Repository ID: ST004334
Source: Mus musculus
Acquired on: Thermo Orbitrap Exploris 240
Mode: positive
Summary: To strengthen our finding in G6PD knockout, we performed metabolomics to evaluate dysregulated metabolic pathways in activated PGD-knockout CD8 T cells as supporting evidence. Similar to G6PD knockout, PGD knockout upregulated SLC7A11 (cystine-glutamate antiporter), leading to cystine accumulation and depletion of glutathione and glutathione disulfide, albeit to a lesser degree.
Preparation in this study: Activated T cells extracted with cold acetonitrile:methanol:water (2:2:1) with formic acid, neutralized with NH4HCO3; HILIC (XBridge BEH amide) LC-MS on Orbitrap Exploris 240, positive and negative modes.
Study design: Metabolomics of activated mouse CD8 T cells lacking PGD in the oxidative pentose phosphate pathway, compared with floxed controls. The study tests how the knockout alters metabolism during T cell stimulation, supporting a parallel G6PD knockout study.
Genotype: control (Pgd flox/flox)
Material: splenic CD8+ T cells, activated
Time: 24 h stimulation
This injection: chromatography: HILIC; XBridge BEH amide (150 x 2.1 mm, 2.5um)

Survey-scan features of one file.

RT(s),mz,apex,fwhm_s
165,382.244,1.0e5,5
165,125.107,8.9e4,6
165,160.133,8.7e4,5
165,322.223,8.6e4,7
165,558.421,7.9e4,6
165,184.133,7.9e4,9
165,160.152,5.1e4,5
166,714.263,3.4e5,10
166,352.233,3.3e5,5
166,686.232,2.6e5,6
166,442.265,2.2e5,4
166,292.212,1.9e5,6
166,380.228,1.8e5,6
166,538.164,1.2e5,4
166,134.117,1.0e5,18
166,243.207,9.0e4,5
166,304.249,7.8e4,7
166,137.115,5.1e4,7
167,752.517,7.3e5,4
167,836.545,3.6e5,3
167,977.325,2.2e5,8
167,426.270,1.7e5,4
167,174.058,1.2e5,6
167,284.185,1.1e5,4
167,678.160,1.0e5,4
167,170.117,9.4e4,30
168,902.577,7.5e5,5
168,776.559,6.7e5,4
168,904.591,5.0e5,5
168,796.544,4.9e5,4
168,778.574,2.9e5,6
168,202.089,2.8e5,4
168,788.523,2.6e5,4
168,251.185,2.3e5,6
168,159.047,1.8e5,7
168,326.196,1.5e5,5
168,838.563,1.2e5,9
168,198.149,7.8e4,8
169,185.128,5.7e5,4
169,738.508,4.7e5,6
169,762.508,3.0e5,5
169,227.659,3.0e5,10
169,159.092,2.8e5,6
169,840.571,2.4e5,5
170,202.078,7.4e5,145
170,880.587,6.5e5,5
170,728.525,6.0e5,5
170,454.293,5.7e5,4
170,798.566,5.2e5,5
170,327.337,4.8e5,5
170,824.581,4.4e5,5
170,299.306,4.1e5,4
170,790.575,3.9e5,6
170,826.598,3.7e5,5
170,750.566,3.7e5,4
170,800.581,3.2e5,4
170,878.571,3.1e5,5
170,163.075,2.9e5,24
170,545.207,2.9e5,5
170,353.117,2.6e5,4
170,300.290,2.5e5,4
170,244.191,2.3e5,5
170,288.290,2.2e5,4
170,173.117,2.2e5,10
170,371.327,2.2e5,4
170,400.342,2.1e5,4
170,191.081,1.9e5,4
170,862.280,1.8e5,4
170,226.180,1.7e5,4
170,502.294,1.7e5,4
170,494.361,1.6e5,4
170,162.091,1.4e5,5
171,508.377,7.0e5,4
171,818.607,6.6e5,6
171,550.388,6.6e5,4
171,820.586,6.3e5,6
171,572.372,5.4e5,4
171,546.356,5.2e5,5
171,570.356,5.1e5,4
171,910.634,5.0e5,5
171,744.591,4.6e5,17
171,718.575,4.6e5,7
171,520.341,4.3e5,5
171,482.361,4.1e5,5
171,820.623,4.0e5,6
171,716.524,3.8e5,6
171,702.509,3.8e5,4
171,818.571,3.7e5,6
171,480.309,3.7e5,4
171,568.341,3.6e5,4
171,494.325,3.5e5,6
171,538.388,3.2e5,4
171,548.372,3.2e5,4
171,298.347,3.1e5,5
171,272.138,3.1e5,8
171,912.649,3.0e5,6
171,740.558,3.0e5,6
171,343.296,2.9e5,6
171,675.545,2.8e5,5
171,438.298,2.7e5,4
171,300.169,2.7e5,9
171,172.109,2.5e5,8
171,776.582,2.5e5,4
171,159.101,2.5e5,9
171,914.665,2.5e5,9
171,690.508,2.4e5,5
171,466.330,2.3e5,4
171,506.361,2.3e5,4
171,700.574,2.3e5,9
171,536.372,2.1e5,4
171,552.404,2.1e5,4
171,689.560,2.0e5,5
171,846.602,1.8e5,6
171,510.392,1.8e5,5
171,508.340,1.7e5,5
171,726.509,1.7e5,4
171,692.559,1.6e5,5
171,181.026,1.5e5,21
171,816.592,1.5e5,5
171,809.540,1.5e5,6
171,160.109,1.5e5,6
171,742.574,1.5e5,5
171,738.546,1.4e5,11
171,189.058,1.2e5,5
171,828.555,1.2e5,5
171,186.125,8.8e4,14
171,812.546,8.2e4,11
171,302.165,7.5e4,8
172,158.094,1.9e5,6
172,135.101,1.5e5,30
172,518.323,1.5e5,6
172,274.153,1.3e5,8
172,274.133,1.1e5,7
173,122.081,9.2e4,6
174,133.086,4.1e5,18
174,327.201,1.4e5,33
174,177.112,1.4e5,17
174,337.143,1.3e5,22
174,266.105,1.1e5,19
174,168.123,1.1e5,14
174,364.142,8.5e4,6
174,223.064,8.2e4,9
175,121.966,3.2e5,9
175,212.149,1.7e5,29
175,284.179,1.4e5,25
175,123.964,1.1e5,7
175,237.911,1.1e5,6
175,190.144,1.0e5,23
175,484.191,8.3e4,14
175,152.128,7.5e4,19
175,223.045,6.7e4,4
175,297.083,5.6e4,5
175,337.316,5.5e4,7
176,273.091,7.4e4,16
176,284.295,6.3e4,7
177,409.200,1.3e5,11
177,290.123,5.6e4,6
178,784.545,1.2e5,12
178,783.536,7.7e4,5
178,437.346,7.3e4,9
179,818.639,8.4e4,24
179,710.520,6.4e4,6
179,468.390,5.5e4,9
180,488.301,7.5e5,6
180,182.165,5.6e5,6
180,184.181,5.0e5,6
180,183.149,2.8e5,6
180,167.154,2.7e5,6
180,141.139,1.8e5,7
180,148.133,1.2e5,4
180,196.154,1.1e5,8
180,212.212,1.1e5,5
180,736.544,1.0e5,4
180,529.248,8.0e4,8
180,438.379,6.9e4,9
180,430.244,6.3e4,9
180,310.167,5.6e4,35
180,243.183,5.5e4,7
180,760.644,5.3e4,9
181,380.164,6.7e5,9
181,382.216,4.8e5,6
181,306.291,1.8e5,9
181,156.149,1.2e5,5
181,223.144,1.2e5,7
181,291.116,1.2e5,13
181,800.618,1.1e5,20
181,225.160,8.7e4,10
181,215.175,7.4e4,13
181,311.163,6.3e4,9
181,750.566,5.6e4,4
182,309.117,3.7e5,15
182,309.115,3.6e5,14
182,782.552,3.3e5,8
182,784.563,2.9e5,19
182,810.579,2.6e5,11
182,617.247,1.8e5,11
182,309.142,1.6e5,16
182,180.097,1.0e5,19
182,729.591,8.3e4,8
182,824.653,7.1e4,17
